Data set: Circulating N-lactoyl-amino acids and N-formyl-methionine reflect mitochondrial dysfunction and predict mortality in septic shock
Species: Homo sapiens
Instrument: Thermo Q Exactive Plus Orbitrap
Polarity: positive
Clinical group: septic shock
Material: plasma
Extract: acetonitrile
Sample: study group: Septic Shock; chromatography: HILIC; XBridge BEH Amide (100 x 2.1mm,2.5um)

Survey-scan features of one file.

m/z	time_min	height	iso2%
304.211	4.08	1.4e5	-
170.060	4.08	1.3e5	-
456.212	4.08	1.2e5	-
758.276	4.08	1.0e5	-
756.208	4.08	9.4e4	-
165.063	4.08	7.7e4	-
176.128	4.08	6.6e4	-
156.102	4.08	6.4e4	-
759.286	4.10	1.1e6	10
144.081	4.10	5.1e5	-
91.054	4.10	5.1e5	-
273.065	4.10	3.0e5	-
890.015	4.10	2.9e5	-
781.268	4.10	2.5e5	-
536.180	4.10	2.2e5	-
242.059	4.10	1.8e5	-
956.955	4.10	1.6e5	-
760.583	4.10	1.6e5	-
540.152	4.10	1.3e5	-
102.046	4.10	1.0e5	-
757.270	4.10	9.3e4	-
105.070	4.10	9.3e4	-
260.103	4.10	8.9e4	-
119.073	4.10	8.8e4	-
436.121	4.10	8.7e4	-
128.107	4.10	8.1e4	-
568.206	4.10	7.1e4	-
99.066	4.10	6.9e4	-
834.318	4.10	6.1e4	-
813.857	4.10	6.0e4	-
787.602	4.10	6.0e4	-
810.599	4.10	5.6e4	-
358.176	4.10	5.5e4	-
176.139	4.10	5.5e4	-
79.054	4.10	5.4e4	-
501.198	4.10	5.3e4	-
183.102	4.10	4.8e4	-
172.119	4.10	4.5e4	-
210.050	4.12	1.1e6	-
107.049	4.12	7.9e5	-
